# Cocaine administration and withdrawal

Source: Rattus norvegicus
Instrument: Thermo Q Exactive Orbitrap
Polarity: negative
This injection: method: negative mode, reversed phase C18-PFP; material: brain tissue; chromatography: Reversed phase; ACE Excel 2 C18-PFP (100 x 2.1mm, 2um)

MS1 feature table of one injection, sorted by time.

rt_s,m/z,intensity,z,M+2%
369,914.3,1.5e4,-,-
369,790.6,1.3e4,-,-
369,988.7,1.2e4,-,-
369,465.5,1.1e4,-,-
369,781.4,8.7e3,-,-
369,961.9,6.4e3,-,-
369,978.9,3.4e4,1,-
369,666.7,2.1e4,-,-
369,912.3,1.7e4,-,-
369,650.7,1.5e4,-,-
369,837.5,1.3e4,-,-
369,894.5,1.1e4,-,-
369,756.6,9.0e3,-,-
369,923.2,8.9e3,-,-
369,966.5,7.3e3,-,-
369,846.6,7.1e3,-,-
369,302.4,6.8e3,-,-
369,362.5,6.4e3,-,-
369,839.8,6.2e3,-,-
369,682.1,6.1e3,-,-
369,766.5,5.7e3,-,-
370,814.1,1.5e4,-,-
370,605.7,1.4e4,-,-
370,945.1,1.1e4,-,-
370,834.4,9.3e3,-,-
370,772.0,8.7e3,-,-
370,674.7,8.1e3,-,-
370,655.9,7.3e3,-,-
370,622.7,6.5e3,-,-
370,899.2,2.5e4,-,-
370,897.9,1.9e4,-,-
370,956.9,1.3e4,-,-
370,942.0,1.3e4,1,-
370,933.7,1.2e4,-,-
370,828.7,9.1e3,-,-
370,907.5,9.0e3,-,-
370,784.3,6.6e3,-,-
370,843.3,6.4e3,-,-
370,780.5,6.2e3,-,-
370,819.0,6.0e3,-,-
370,322.4,5.9e3,-,-
371,778.3,2.7e4,-,-
371,805.6,2.3e4,-,-
371,937.6,1.4e4,-,-
371,911.3,1.4e4,-,-
371,393.5,1.0e4,-,-
371,809.3,1.0e4,-,-
371,893.1,9.1e3,-,-
371,747.4,9.0e3,-,-
371,786.3,8.8e3,-,-
371,473.3,7.9e3,-,-
371,908.9,6.3e3,-,-
371,980.6,2.3e4,-,-
371,305.3,2.3e4,1,12
371,919.4,2.0e4,-,-
371,884.3,1.7e4,-,-
371,773.5,1.5e4,-,-
371,928.6,1.4e4,-,-
371,881.6,1.2e4,-,-
371,837.2,1.1e4,-,-
371,946.2,9.0e3,-,-
371,308.5,7.6e3,-,-
371,935.1,6.8e3,-,-
371,968.6,6.7e3,-,-
371,706.4,6.7e3,-,-
371,940.2,6.6e3,-,-
371,315.2,6.6e3,-,-
371,745.6,5.7e3,-,-
371,901.3,2.8e4,-,-
371,916.2,2.1e4,-,-
371,807.3,1.2e4,-,-
371,817.5,1.0e4,-,-
371,667.7,1.0e4,-,-
371,563.7,1.0e4,-,-
371,856.1,7.7e3,-,-
371,583.5,7.7e3,-,-
371,422.4,7.6e3,-,-
371,604.9,7.3e3,-,-
371,845.8,6.9e3,-,-
371,395.4,6.5e3,-,-
371,557.9,6.2e3,-,-
371,578.8,6.1e3,-,-
371,820.9,5.9e3,-,-
371,599.1,5.8e3,-,-
371,701.7,5.6e3,-,-
372,938.6,1.2e4,-,-
372,776.3,1.1e4,-,-
372,987.4,1.0e4,-,-
372,955.4,1.0e4,-,-
372,584.0,1.0e4,-,-
372,682.5,9.2e3,-,-
372,964.9,8.6e3,-,-
372,681.0,7.7e3,-,-
372,917.6,7.4e3,-,-
372,973.2,7.3e3,-,-
372,369.5,7.3e3,-,-
372,907.2,7.3e3,-,-
372,423.5,7.1e3,-,-
372,841.7,6.7e3,-,-
372,958.1,2.4e4,-,-
372,791.6,1.8e4,-,-
372,848.3,1.4e4,-,-
372,633.7,1.4e4,-,-
372,669.0,1.3e4,1,-
372,967.8,1.1e4,-,-
372,730.5,9.7e3,-,-
372,603.9,8.1e3,-,-
372,680.2,7.8e3,-,-
372,657.5,5.6e3,-,-
373,896.3,3.0e4,-,-
373,915.3,2.6e4,-,-
373,441.3,2.2e4,1,-
373,824.1,1.9e4,-,-
373,834.8,1.1e4,-,-
373,867.8,1.1e4,1,-
373,943.9,9.4e3,-,-
373,777.5,9.1e3,-,-
373,984.5,7.6e3,-,-
373,685.8,7.0e3,-,-
373,748.7,6.0e3,-,-
373,797.7,5.9e3,-,-
373,711.8,5.9e3,-,-
373,597.6,5.6e3,-,-
373,806.0,3.3e4,-,-
373,799.4,3.1e4,-,-
373,883.1,1.7e4,-,-
373,884.7,1.6e4,-,-
373,906.6,1.5e4,-,-
373,651.5,1.3e4,1,-
373,702.7,1.2e4,-,-
373,731.5,1.2e4,-,-
373,779.3,1.2e4,-,-
373,943.2,9.5e3,-,-
373,965.9,9.4e3,-,-
373,582.3,9.3e3,-,-
373,971.5,8.7e3,-,-
373,977.3,7.9e3,-,-
373,183.3,6.7e3,-,-
373,962.7,6.6e3,-,-
373,617.2,6.2e3,-,-
373,840.0,5.8e3,-,-
373,922.1,5.7e3,-,-
373,808.1,5.6e3,-,-
374,480.5,3.3e4,1,-
374,958.7,2.2e4,1,-
374,919.0,1.7e4,-,-
374,827.7,1.7e4,-,-
374,906.1,1.4e4,-,-
374,425.3,1.2e4,-,-
374,813.8,1.1e4,-,-
374,894.7,1.1e4,-,-
374,944.5,1.0e4,1,-
374,829.5,9.7e3,-,-
374,720.6,8.6e3,-,-
374,584.6,8.5e3,-,-
374,746.6,6.7e3,-,-
374,981.2,2.1e4,-,-
374,895.7,1.9e4,-,-
374,929.7,1.6e4,1,-
374,730.8,1.6e4,-,-
374,918.4,1.4e4,-,-
374,847.7,1.4e4,-,-
374,956.5,1.2e4,-,-
374,804.2,1.1e4,-,-
374,910.1,9.6e3,-,-
374,910.8,9.3e3,-,-
374,968.9,9.2e3,1,-
374,665.7,7.0e3,-,-
374,354.3,6.9e3,-,-
374,897.2,2.9e4,-,-
374,354.9,1.6e4,-,-
374,986.3,1.3e4,-,-
374,666.9,1.2e4,-,-
374,399.1,1.2e4,-,-
374,995.3,9.0e3,-,-
374,949.7,8.8e3,-,-
374,522.6,8.7e3,1,-
374,971.9,8.6e3,1,-
374,837.9,8.1e3,-,-
374,703.6,7.7e3,-,-
374,856.5,7.3e3,-,-
374,976.6,6.4e3,-,-
374,822.2,6.3e3,-,-
374,847.1,6.1e3,-,-
374,951.4,5.7e3,-,-
375,698.6,2.3e4,1,-
375,887.4,2.2e4,-,-
375,960.6,1.1e4,-,-
375,970.5,1.0e4,-,-
375,995.8,7.8e3,-,-
375,852.9,7.5e3,1,-
375,953.5,7.1e3,-,-
375,993.0,6.7e3,-,-
375,744.0,6.7e3,-,-
375,939.8,6.1e3,-,-
375,975.8,5.9e3,-,-
375,721.7,5.6e3,1,-
376,373.0,1.3e4,-,-
376,167.0,1.0e4,-,-
376,967.5,9.1e3,1,-
376,997.2,8.3e3,-,-
376,845.4,7.7e3,-,-
376,908.6,7.3e3,-,-
376,796.1,7.2e3,-,-
376,941.1,6.8e3,-,-
376,830.6,5.8e3,-,-
376,250.8,2.1e4,-,-
376,188.9,8.9e3,-,-
376,966.7,8.3e3,-,-
376,286.8,8.0e3,-,-
376,454.6,7.9e3,-,-
376,242.9,6.0e3,-,-
376,754.8,5.7e3,-,-
376,334.8,2.8e4,-,-
376,440.6,2.8e4,1,-
376,272.8,1.9e4,-,-
376,184.9,1.7e4,-,-
376,506.9,1.5e4,1,-
376,370.8,1.4e4,-,-
376,612.8,1.4e4,1,-
376,930.8,1.0e4,1,-
376,654.8,8.6e3,-,-
376,348.8,7.7e3,-,-
376,431.9,6.8e3,-,-
376,312.8,5.8e3,-,-
377,356.7,3.0e4,-,-
377,144.9,2.2e4,-,-
377,378.9,8.5e3,-,-
377,696.3,6.2e3,-,-
377,416.9,5.7e3,-,-
377,484.7,2.2e4,1,-
377,590.6,9.5e3,-,-
377,436.9,8.5e3,-,-
377,264.8,7.4e3,-,-
377,392.7,6.2e3,-,-
377,520.6,5.8e3,-,-
378,228.8,1.6e4,-,-
378,101.0,1.4e4,-,-
378,348.1,8.7e3,-,-
378,206.8,6.0e3,-,-
